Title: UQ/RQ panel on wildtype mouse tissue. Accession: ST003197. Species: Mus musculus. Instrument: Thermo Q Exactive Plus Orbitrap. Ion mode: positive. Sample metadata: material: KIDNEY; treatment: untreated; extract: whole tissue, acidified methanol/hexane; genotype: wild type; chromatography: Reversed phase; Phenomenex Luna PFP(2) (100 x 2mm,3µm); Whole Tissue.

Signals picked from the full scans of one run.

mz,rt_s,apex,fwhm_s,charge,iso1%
791.552,541,1.8e4,8,-,-
783.572,541,1.8e4,8,-,-
881.635,542,2.6e4,3,-,-
886.706,542,2.5e4,6,-,-
914.725,542,2.3e4,11,-,-
967.712,542,2.1e4,4,-,-
931.686,542,2.1e4,1,-,-
916.684,542,2.1e4,5,-,-
839.639,542,2.0e4,3,-,-
947.746,542,1.8e4,2,-,-
764.522,542,2.2e4,4,-,-
927.720,542,2.0e4,5,-,-
621.440,542,3.1e4,46,-,-
791.543,542,1.8e4,1,-,-
819.595,542,1.8e4,5,-,-
701.402,542,2.5e4,8,-,-
601.475,543,1.8e4,2,-,-
835.589,543,2.7e4,11,1,61
748.551,543,1.9e4,19,-,-
731.483,543,1.8e4,8,-,-
940.748,543,1.8e4,3,-,-
925.740,543,2.7e4,1,-,-
610.631,544,4.5e4,2,-,-
661.503,544,2.1e4,5,1,34
879.595,544,1.8e4,2,-,-
881.629,544,2.0e4,1,-,-
969.725,544,1.8e4,5,1,51
791.553,544,1.8e4,2,-,-
879.758,544,2.1e4,2,-,-
727.451,544,1.7e4,2,-,-
697.655,544,2.0e4,5,-,-
879.749,545,2.0e4,6,-,-
945.713,545,1.9e4,2,-,-
835.578,545,2.0e4,2,-,-
791.549,545,1.9e4,6,-,-
610.615,546,4.9e4,29,-,-
810.561,546,2.6e4,1,-,-
730.566,546,2.0e4,17,-,-
767.529,546,2.0e4,5,-,-
811.581,546,1.8e4,3,-,-
834.595,546,2.8e4,53,-,-
638.618,546,2.9e4,19,-,-
881.640,546,2.2e4,4,-,-
934.703,547,2.2e4,1,-,-
926.739,547,1.9e4,4,-,-
882.664,547,1.9e4,4,-,-
916.681,547,1.8e4,7,-,-
649.445,548,2.0e4,15,-,-
731.480,548,1.9e4,7,-,-
782.565,548,1.9e4,14,-,-
841.689,548,1.9e4,2,-,-
934.698,549,2.5e4,8,-,-
886.697,549,2.4e4,4,-,-
931.680,549,2.2e4,6,-,-
773.546,549,2.2e4,20,-,-
732.556,549,2.1e4,15,-,-
927.723,549,2.0e4,2,-,-
677.481,549,1.9e4,4,-,-
967.720,549,1.8e4,2,-,-
874.790,549,1.8e4,2,1,35
899.748,549,2.9e4,9,-,-
828.546,549,2.6e4,5,-,-
843.686,549,2.1e4,2,1,39
879.595,549,1.9e4,3,-,-
738.507,549,1.9e4,7,-,-
731.492,549,1.8e4,1,-,-
925.751,550,3.6e4,7,-,-
701.407,550,2.6e4,7,-,-
927.701,550,2.2e4,2,-,-
940.737,550,2.0e4,12,-,-
872.757,550,2.2e4,7,1,51
889.675,550,2.0e4,2,-,-
808.584,550,1.8e4,3,-,-
881.639,550,2.6e4,3,-,-
788.619,550,1.9e4,6,-,-
732.554,550,1.8e4,1,-,-
828.539,551,1.8e4,2,-,-
784.580,551,1.7e4,6,-,-
810.569,551,2.5e4,6,-,-
601.476,551,1.8e4,8,-,-
704.518,551,1.9e4,14,-,-
697.656,552,1.7e4,12,-,-
886.706,552,2.4e4,2,-,-
767.533,552,2.1e4,4,-,-
731.485,552,1.9e4,10,-,-
811.580,552,1.8e4,4,-,-
729.409,552,1.8e4,2,-,-
791.550,552,1.9e4,6,-,-
808.579,552,1.8e4,7,-,-
786.619,552,1.8e4,5,-,-
649.445,552,1.7e4,5,1,47
872.765,553,2.1e4,3,-,-
815.566,554,1.8e4,2,-,-
610.616,554,4.8e4,4,-,-
885.696,554,4.2e4,32,-,-
621.441,554,3.3e4,33,-,-
835.581,554,3.1e4,1,1,50
631.552,554,3.0e4,32,-,-
939.723,554,2.9e4,2,-,-
927.710,554,2.2e4,2,-,-
872.747,554,2.2e4,2,-,-
969.726,554,1.8e4,8,-,-
863.623,554,1.8e4,8,-,-
818.599,554,1.8e4,18,-,-
882.660,554,2.2e4,1,-,-
729.419,554,1.8e4,3,-,-
773.543,554,2.0e4,3,-,-
914.734,555,1.9e4,5,-,-
732.559,555,1.7e4,4,-,-
925.741,555,3.1e4,3,-,-
810.567,555,2.4e4,6,1,68
661.503,555,2.0e4,9,-,-
879.622,555,2.0e4,3,-,-
649.455,555,1.8e4,2,-,-
925.757,555,2.9e4,1,-,-
814.561,555,2.3e4,8,-,-
796.527,555,1.8e4,2,-,-
760.588,556,2.6e4,18,1,56
905.626,556,1.8e4,6,-,-
882.661,556,1.7e4,1,-,-
632.647,556,2.3e4,18,-,-
889.668,556,2.2e4,2,-,-
953.814,556,1.7e4,1,-,-
701.408,557,2.7e4,5,-,-
841.676,557,2.2e4,2,-,-
881.638,557,2.2e4,6,-,-
751.526,557,1.9e4,3,-,-
953.793,557,1.8e4,1,-,-
944.718,557,1.8e4,3,-,-
710.513,557,2.2e4,32,-,-
814.572,557,1.8e4,2,-,-
635.462,557,3.2e4,85,1,25
677.485,557,1.8e4,5,-,-
796.523,557,1.8e4,2,-,-
814.559,558,2.0e4,4,-,-
934.879,558,2.1e4,11,-,-
762.561,558,1.9e4,25,-,-
899.750,559,2.4e4,3,-,-
889.666,559,2.1e4,12,-,-
934.727,559,1.9e4,2,-,-
738.508,559,1.8e4,2,-,-
925.748,559,3.3e4,4,-,-
834.602,559,2.5e4,1,-,-
942.706,559,1.8e4,2,-,-
702.536,559,2.0e4,37,-,-
649.448,559,1.8e4,2,-,-
872.764,560,2.1e4,2,-,-
751.526,560,2.1e4,6,-,-
701.410,561,2.1e4,2,-,-
938.727,561,1.7e4,2,-,-
732.562,561,1.8e4,2,-,-
611.618,561,2.3e4,95,-,-
899.758,561,2.2e4,1,-,-
872.750,561,2.2e4,5,-,-
785.586,561,2.1e4,1,-,-
773.545,561,2.0e4,9,-,-
776.572,561,1.9e4,8,-,-
761.588,561,1.9e4,3,-,-
879.751,561,1.8e4,7,-,-
899.746,562,2.4e4,2,-,-
916.689,562,1.8e4,2,-,-
835.586,562,2.5e4,7,-,-
660.493,562,2.3e4,7,-,-
947.730,562,1.8e4,7,-,-
610.615,562,4.8e4,7,-,-
941.706,562,3.2e4,25,1,59
939.721,562,2.9e4,6,-,-
934.696,562,2.4e4,2,-,-
931.679,562,2.3e4,13,-,-
916.679,562,2.0e4,6,-,-
914.734,562,1.9e4,4,-,-
882.658,562,1.9e4,6,-,-
944.715,562,1.9e4,9,-,-
819.598,562,1.8e4,6,-,-
625.399,562,2.3e4,25,-,-
810.572,562,2.0e4,2,-,-
701.399,562,2.6e4,1,-,-
953.797,562,2.3e4,2,-,-
927.729,562,1.9e4,3,-,-
649.448,562,1.9e4,1,-,-
785.573,562,1.8e4,2,-,-
931.673,563,2.0e4,1,-,-
690.523,563,1.9e4,11,-,-
748.547,563,1.8e4,1,-,-
953.806,563,2.0e4,2,-,-
777.578,563,1.7e4,41,1,56
841.682,564,2.9e4,8,-,-
938.707,564,2.5e4,10,-,-
879.774,564,1.9e4,1,-,-
738.509,564,2.0e4,2,-,-
759.580,564,1.7e4,2,-,-
738.518,564,1.8e4,6,-,-
685.437,565,6.9e4,81,-,-
865.673,565,3.1e4,29,-,-
925.748,565,2.9e4,1,-,-
764.524,565,2.7e4,29,1,63
899.748,565,2.4e4,6,-,-
953.807,565,2.3e4,2,-,-
931.682,565,1.9e4,3,-,-
819.605,565,1.9e4,2,-,-
791.547,565,1.8e4,7,-,-
809.580,565,1.8e4,3,-,-
951.700,565,1.8e4,1,-,-
925.732,565,2.7e4,2,1,55
748.553,565,2.0e4,8,1,61
782.569,565,1.9e4,7,-,-
605.420,565,1.9e4,25,-,-
785.580,565,1.8e4,1,-,-
819.599,565,1.8e4,7,-,-
610.631,565,4.9e4,1,-,-
881.643,565,2.7e4,1,-,-
810.569,565,2.2e4,3,-,-
762.566,565,1.8e4,2,-,-
617.470,565,1.7e4,19,-,-
866.680,565,2.2e4,13,-,-
939.721,566,3.1e4,4,-,-
701.409,566,2.3e4,3,-,-
879.621,566,2.2e4,11,-,-
872.767,566,2.1e4,4,-,-
632.647,566,2.0e4,4,1,47
967.714,566,1.7e4,2,-,-
729.418,566,1.7e4,1,-,-
836.585,566,1.7e4,4,-,-
882.658,566,2.0e4,5,-,-
751.527,566,2.1e4,6,-,-
811.575,566,1.9e4,4,-,-
727.458,566,1.9e4,22,1,45
701.401,566,2.3e4,2,-,-
814.563,566,2.2e4,10,-,-
788.622,567,1.9e4,9,-,-
886.708,567,1.8e4,1,1,75
610.616,567,4.5e4,2,-,-
638.615,567,2.2e4,4,-,-
762.562,567,1.8e4,16,-,-
839.642,568,1.8e4,10,-,-
881.638,568,2.2e4,3,-,-
701.411,568,2.0e4,2,-,-
645.506,568,1.7e4,7,1,21
738.509,568,1.9e4,4,-,-
661.504,569,2.1e4,12,1,34
934.697,569,2.1e4,1,-,-
872.755,569,2.1e4,3,-,-
786.619,569,1.8e4,9,-,-
610.615,569,4.7e4,3,-,-
938.719,569,2.0e4,2,-,-
914.720,569,2.0e4,1,-,-
925.738,569,2.0e4,1,-,-
638.619,570,2.1e4,3,-,-
810.567,570,2.4e4,5,-,-
931.677,570,2.2e4,5,-,-
879.749,570,1.9e4,7,-,-
899.751,570,2.3e4,4,-,-
927.761,570,2.0e4,2,-,-
905.640,570,2.0e4,1,-,-
669.423,570,1.8e4,17,-,-
839.631,570,1.8e4,1,-,-
638.641,571,1.8e4,1,-,-
925.743,571,3.0e4,3,-,-
841.678,571,2.5e4,3,-,-
660.494,571,2.2e4,18,-,-
872.748,571,2.0e4,1,-,-
649.447,571,1.9e4,8,-,-
605.420,571,1.8e4,15,-,-
886.705,571,2.4e4,8,-,-
727.458,572,1.9e4,7,-,-
939.736,572,2.1e4,1,-,-
889.660,572,2.0e4,3,1,53
788.625,572,1.8e4,2,-,-
701.403,573,2.5e4,6,-,-
731.481,573,1.7e4,4,-,-
916.696,573,1.9e4,1,-,-
780.560,573,1.8e4,2,1,62
791.545,573,1.8e4,3,-,-
638.618,573,2.4e4,3,-,-
661.501,574,2.1e4,6,-,-
669.415,574,1.7e4,2,1,41
935.709,574,5.4e4,75,1,65
907.670,574,5.3e4,91,-,-
871.723,574,3.9e4,27,-,-
865.674,574,3.2e4,5,1,70
701.413,574,2.4e4,1,-,-
945.728,574,2.4e4,27,1,62
872.760,574,2.3e4,5,-,-
841.684,574,2.3e4,10,1,64
942.708,574,2.0e4,12,-,-
605.531,574,1.9e4,11,-,-
839.645,574,1.9e4,2,-,-
761.590,574,1.8e4,2,-,-
751.524,574,1.8e4,1,-,-
777.578,574,1.8e4,9,-,-
912.703,574,4.9e4,12,-,-
883.675,574,4.8e4,59,1,68
918.703,574,4.8e4,59,-,-
610.616,574,4.5e4,2,1,55
892.689,574,4.3e4,13,-,-
933.694,574,3.9e4,119,1,59
925.750,574,3.9e4,5,-,-
915.691,574,3.8e4,9,-,-
943.716,574,3.6e4,16,-,-
939.729,574,3.3e4,3,-,-
631.552,574,3.1e4,11,-,-
881.636,574,2.6e4,10,-,-
658.511,574,2.6e4,57,1,52
886.697,574,2.5e4,3,-,-
931.680,574,2.4e4,5,1,64
632.648,574,2.2e4,12,-,-
811.577,574,2.1e4,10,-,-
916.680,574,2.0e4,4,-,-
905.629,574,2.0e4,3,-,-
729.417,574,1.9e4,5,-,-
877.728,574,1.9e4,3,-,-
863.619,574,1.9e4,1,-,-
786.619,574,1.8e4,2,-,-
784.585,574,1.8e4,5,-,-
732.557,574,2.1e4,21,-,-
810.576,574,2.3e4,3,-,-
697.655,575,1.8e4,23,-,-
908.681,575,3.2e4,46,-,-
944.717,575,2.1e4,12,-,-
874.798,575,1.8e4,3,-,-
787.603,575,1.7e4,3,-,-
865.675,576,2.9e4,8,-,-
889.665,576,2.3e4,8,-,-
945.736,576,2.1e4,3,-,-
879.747,576,1.9e4,5,1,63
750.526,576,2.3e4,2,-,-
828.545,576,2.2e4,29,-,-
751.529,576,2.1e4,7,-,-
791.546,576,2.0e4,3,-,-
814.559,576,2.1e4,4,-,-
899.752,577,2.8e4,1,-,-
658.506,577,1.9e4,1,1,55
610.631,577,4.7e4,1,-,-
927.756,577,2.1e4,1,-,-
886.695,577,2.0e4,1,-,-
767.534,577,1.7e4,2,-,-
658.512,577,2.3e4,6,-,-
638.617,577,2.2e4,1,-,-
931.682,577,1.9e4,4,-,-
645.510,577,1.7e4,3,-,-
810.564,578,2.2e4,3,-,-
788.623,578,2.0e4,4,-,-
899.746,578,2.4e4,5,-,-
729.408,578,2.1e4,1,-,-
661.507,578,1.8e4,4,-,-
879.752,578,1.8e4,1,-,-
630.622,579,2.6e4,9,-,-
925.743,579,2.3e4,1,-,-
701.411,579,2.3e4,1,-,-
945.728,579,2.1e4,5,-,-
774.561,579,1.8e4,6,-,-
839.647,579,1.8e4,1,-,-
916.675,579,1.8e4,2,-,-
731.481,580,1.8e4,5,-,-
881.637,580,2.2e4,3,-,-
748.550,580,1.9e4,12,-,-
836.580,580,1.8e4,3,-,-
686.436,581,3.4e4,83,1,23
640.591,581,2.0e4,6,-,-
785.578,581,1.8e4,5,-,-
610.616,581,4.8e4,7,-,-
884.685,581,2.5e4,3,-,-
737.545,581,2.4e4,1,-,-
726.455,581,2.2e4,40,-,-
729.410,581,1.9e4,3,-,-
931.679,581,1.8e4,1,-,-
925.751,581,3.0e4,3,-,-
939.726,581,2.9e4,7,-,-
727.459,581,1.8e4,6,-,-
616.587,582,5.1e4,76,1,19
660.489,582,2.1e4,3,-,-
840.569,582,2.0e4,1,-,-
608.387,582,3.3e4,1,-,-
857.588,582,2.9e4,1,-,-
701.403,582,2.3e4,9,-,-
854.590,582,1.8e4,2,-,-
794.497,582,6.3e4,1,-,-
638.656,582,4.9e4,2,-,-
911.715,582,4.6e4,1,-,-
601.515,582,3.5e4,2,-,-
912.732,582,3.0e4,1,-,-
898.760,582,2.9e4,1,-,-
903.748,582,2.7e4,1,-,-
879.747,582,2.5e4,3,-,-
812.498,582,2.4e4,1,-,-
649.444,582,1.9e4,9,-,-
650.435,582,1.9e4,2,-,-
693.470,582,1.9e4,2,-,-
839.646,582,1.8e4,3,-,-
669.419,582,1.8e4,2,-,-
816.598,582,6.0e4,1,1,76
811.027,582,3.3e4,1,-,-
798.539,582,3.1e4,1,-,-
756.557,583,5.5e4,2,-,-
830.572,583,5.1e4,3,1,52
968.340,583,4.2e4,2,-,-
894.511,583,4.1e4,1,-,-
938.549,583,3.4e4,3,-,-
961.361,583,2.4e4,2,-,-
726.521,583,1.9e4,2,-,-
